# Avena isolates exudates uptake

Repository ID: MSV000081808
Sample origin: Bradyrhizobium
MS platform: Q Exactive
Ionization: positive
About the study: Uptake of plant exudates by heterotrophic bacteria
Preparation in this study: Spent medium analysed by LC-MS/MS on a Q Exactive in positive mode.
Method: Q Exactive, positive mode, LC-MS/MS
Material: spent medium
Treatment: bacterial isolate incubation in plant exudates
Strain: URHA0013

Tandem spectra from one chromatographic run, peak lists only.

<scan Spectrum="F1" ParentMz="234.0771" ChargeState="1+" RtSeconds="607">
<mzs>112.0739 144.9935 163.0047 234.0779</mzs>
<intensities>26 95 2 100</intensities>
</scan>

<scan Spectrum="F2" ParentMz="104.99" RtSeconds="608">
<mzs>52.8987 53.0395 58.0661 60.0819 70.0662 81.0525 88.0767</mzs>
<intensities>6 11 33 19 49 7 100</intensities>
</scan>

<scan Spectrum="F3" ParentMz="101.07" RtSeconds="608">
<mzs>55.0554 59.0615 60.0454 72.0819 74.0610 74.0975 83.0866 101.0718</mzs>
<intensities>14 100 8 3 4 9 18 9</intensities>
</scan>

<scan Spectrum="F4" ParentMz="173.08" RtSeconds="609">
<mzs>53.0110 72.0455 89.0720 155.0715 173.0793</mzs>
<intensities>4 4 8 7 100</intensities>
</scan>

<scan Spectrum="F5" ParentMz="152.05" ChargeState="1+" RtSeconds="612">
<mzs>58.0661 59.0741 123.0813 125.0068 132.0428 134.0604 152.0478</mzs>
<intensities>14 19 1 1 1 3 100</intensities>
</scan>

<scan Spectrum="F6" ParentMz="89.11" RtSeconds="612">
<mzs>70.0661 71.0695 72.0454 72.0818</mzs>
<intensities>76 6 45 100</intensities>
</scan>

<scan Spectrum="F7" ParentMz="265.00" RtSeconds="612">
<mzs>103.0397 219.0655 223.9778 237.9953 241.9880 256.0041</mzs>
<intensities>9 3 42 2 100 32</intensities>
</scan>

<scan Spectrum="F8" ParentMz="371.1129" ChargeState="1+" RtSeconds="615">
<mzs>87.9782 95.0499 96.9166 129.0553 205.0641 246.2610 265.0869 277.0874 279.0675 289.0502 293.0822 303.0658 307.0973 310.0784 311.0911 321.0773 325.1070 335.0922 339.0880 353.1040 360.7657 371.1135</mzs>
<intensities>2 9 2 3 2 2 4 4 3 5 17 16 12 3 4 39 10 20 12 27 3 100</intensities>
</scan>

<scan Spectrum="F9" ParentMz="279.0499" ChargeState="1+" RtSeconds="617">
<mzs>57.0710 83.0502 101.0602 149.0240 160.9672 167.0345 189.0544 207.0653 256.0035 261.0403 262.0433 279.0516</mzs>
<intensities>5 2 2 58 41 8 3 11 6 100 6 15</intensities>
</scan>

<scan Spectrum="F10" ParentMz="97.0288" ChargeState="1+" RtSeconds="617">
<mzs>53.0033 54.9970 55.0553 56.0505 69.0346 70.0296 70.0663 71.0138 80.0503 97.0293</mzs>
<intensities>4 1 1 1 30 1 1 2 1 100</intensities>
</scan>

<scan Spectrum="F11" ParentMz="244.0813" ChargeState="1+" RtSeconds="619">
<mzs>84.0452 97.0293 130.0505 130.9391 131.0538 142.0506 162.0569 180.0659 187.0021 208.0611 226.0510 226.0716 244.0808</mzs>
<intensities>5 36 100 3 2 3 2 24 2 3 4 65 15</intensities>
</scan>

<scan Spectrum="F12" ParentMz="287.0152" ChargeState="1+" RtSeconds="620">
<mzs>55.0554 83.0501 84.0535 186.9637 287.0162</mzs>
<intensities>2 100 3 27 52</intensities>
</scan>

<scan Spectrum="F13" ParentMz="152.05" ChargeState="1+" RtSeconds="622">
<mzs>58.0664 59.0741 107.0859 134.0604 152.0476</mzs>
<intensities>16 22 2 2 100</intensities>
</scan>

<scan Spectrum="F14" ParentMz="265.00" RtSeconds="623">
<mzs>175.0398 219.0664 223.9778 241.0329 241.9882 242.0297 247.0720 256.0037 259.0437</mzs>
<intensities>5 3 40 6 100 2 6 30 2</intensities>
</scan>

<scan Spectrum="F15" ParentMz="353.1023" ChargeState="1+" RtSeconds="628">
<mzs>59.0502 74.9075 75.0263 103.0762 236.0780 261.0550 262.0641 265.0859 275.0699 277.0871 279.0663 289.0504 292.0745 293.0818 294.0885 303.0661 307.0970 309.1113 311.0919 320.0672 321.0765 322.0822 325.1067 335.0927 336.0963 341.6669 353.1026</mzs>
<intensities>3 2 2 12 3 6 3 4 11 14 4 10 6 37 3 20 33 18 10 4 23 5 4 57 6 3 100</intensities>
</scan>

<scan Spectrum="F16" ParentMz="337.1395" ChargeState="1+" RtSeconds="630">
<mzs>85.0294 118.9200 130.0660 132.0450 157.0762 158.0602 174.0559 175.0872 187.0872 199.0875 200.0715 217.0979 218.1011 228.0664 319.1275 337.1408</mzs>
<intensities>4 2 3 2 8 4 17 37 2 3 8 100 8 2 3 40</intensities>
</scan>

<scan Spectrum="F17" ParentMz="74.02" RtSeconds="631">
<mzs>56.0507 57.0350 64.0389</mzs>
<intensities>100 70 63</intensities>
</scan>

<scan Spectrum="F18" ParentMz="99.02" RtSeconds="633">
<mzs>55.0553 56.9659 71.9529 72.0455 83.0864</mzs>
<intensities>13 100 66 10 44</intensities>
</scan>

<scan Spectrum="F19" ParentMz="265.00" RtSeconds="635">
<mzs>54.9363 119.1078 223.9783 241.9884 256.0036</mzs>
<intensities>2 2 33 100 31</intensities>
</scan>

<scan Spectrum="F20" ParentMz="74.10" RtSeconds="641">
<mzs>56.0506 64.8820 74.0974</mzs>
<intensities>1 1 100</intensities>
</scan>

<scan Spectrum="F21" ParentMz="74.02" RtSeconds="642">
<mzs>56.0506</mzs>
<intensities>100</intensities>
</scan>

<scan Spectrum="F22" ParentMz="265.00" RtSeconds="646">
<mzs>192.9180 223.9772 241.9881 256.0043</mzs>
<intensities>2 39 100 34</intensities>
</scan>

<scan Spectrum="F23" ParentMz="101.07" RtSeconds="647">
<mzs>55.0555 59.0615 60.0455 72.0454 74.0611 74.0974 83.0864 84.0454 84.0897 101.0719</mzs>
<intensities>15 100 3 2 8 8 25 3 2 8</intensities>
</scan>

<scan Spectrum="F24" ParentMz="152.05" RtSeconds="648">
<mzs>58.0661 58.8979 59.0741 63.0944 89.0606 90.0936 103.1084 106.9736 152.0478</mzs>
<intensities>11 1 17 1 2 1 1 1 100</intensities>
</scan>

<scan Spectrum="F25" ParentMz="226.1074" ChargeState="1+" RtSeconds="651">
<mzs>60.0455 90.0559 100.1129 107.0503 114.9621 147.0447 182.0780 190.0874 212.8298 226.1084</mzs>
<intensities>100 14 2 4 5 4 2 3 3 26</intensities>
</scan>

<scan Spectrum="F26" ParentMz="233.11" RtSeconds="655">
<mzs>112.0742 132.0658 144.9936 174.0766 233.1137</mzs>
<intensities>11 6 47 100 21</intensities>
</scan>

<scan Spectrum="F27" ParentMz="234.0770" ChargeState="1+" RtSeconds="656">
<mzs>88.0400 96.8855 112.0740 132.0665 144.9935 163.0036 174.0767 175.0799 203.1581 234.0774</mzs>
<intensities>3 2 19 3 85 3 64 8 2 100</intensities>
</scan>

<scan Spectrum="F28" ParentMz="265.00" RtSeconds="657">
<mzs>59.9320 126.8603 147.0055 171.9755 223.9776 241.9881 256.0037</mzs>
<intensities>2 3 2 3 36 100 26</intensities>
</scan>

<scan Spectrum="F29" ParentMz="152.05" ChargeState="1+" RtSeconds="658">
<mzs>58.0662 59.0741 68.0786 73.9671 75.9168 89.0606 89.0907 106.1170 109.9480 134.0605 152.0478</mzs>
<intensities>11 20 1 1 1 2 1 2 1 3 100</intensities>
</scan>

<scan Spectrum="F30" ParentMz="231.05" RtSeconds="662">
<mzs>50.9307 52.0340 213.0381 231.0482</mzs>
<intensities>2 2 28 100</intensities>
</scan>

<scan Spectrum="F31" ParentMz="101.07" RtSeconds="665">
<mzs>55.0554 58.0661 59.0615 60.0454 74.0609 74.0973 83.0864 101.0720</mzs>
<intensities>12 6 100 3 3 7 24 3</intensities>
</scan>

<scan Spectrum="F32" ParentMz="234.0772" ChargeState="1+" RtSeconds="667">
<mzs>112.0739 144.9934 174.0767 175.0800 193.1310 234.0775</mzs>
<intensities>22 100 78 11 3 98</intensities>
</scan>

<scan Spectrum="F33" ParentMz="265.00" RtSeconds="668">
<mzs>146.0536 223.9772 241.9884 256.0037</mzs>
<intensities>3 43 100 23</intensities>
</scan>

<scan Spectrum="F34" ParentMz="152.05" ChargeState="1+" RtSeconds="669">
<mzs>58.0662 59.0741 89.0608 91.9295 101.0384 152.0477</mzs>
<intensities>12 18 2 1 1 100</intensities>
</scan>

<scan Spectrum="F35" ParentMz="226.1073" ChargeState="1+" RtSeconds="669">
<mzs>60.0455 63.9629 90.0219 90.0560 105.0341 107.0499 114.9622 123.0784 226.1080</mzs>
<intensities>100 3 2 12 3 3 5 3 28</intensities>
</scan>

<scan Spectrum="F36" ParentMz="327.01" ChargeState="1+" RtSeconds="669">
<mzs>98.9850 174.9929 251.0011</mzs>
<intensities>100 38 15</intensities>
</scan>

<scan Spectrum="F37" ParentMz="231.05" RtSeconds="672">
<mzs>83.9383 193.7830 203.1010 213.0383 218.8685 231.0479</mzs>
<intensities>6 6 7 47 7 100</intensities>
</scan>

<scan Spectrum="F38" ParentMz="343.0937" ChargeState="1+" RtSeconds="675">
<mzs>127.0789 148.0149 152.0319 170.0428 214.0514 263.1335 343.0942</mzs>
<intensities>3 3 6 17 12 3 100</intensities>
</scan>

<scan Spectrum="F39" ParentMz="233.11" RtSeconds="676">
<mzs>112.0740 144.9936 174.0766 175.0806</mzs>
<intensities>17 76 100 4</intensities>
</scan>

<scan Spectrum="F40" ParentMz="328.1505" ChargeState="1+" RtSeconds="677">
<mzs>98.9850 114.0555 174.9930 176.9899 183.1136 185.0929 210.1248 227.1032 228.1069 238.1189 250.9997 282.1456 286.1414 328.1511</mzs>
<intensities>28 8 10 4 4 1 2 58 2 2 1 2 2 100</intensities>
</scan>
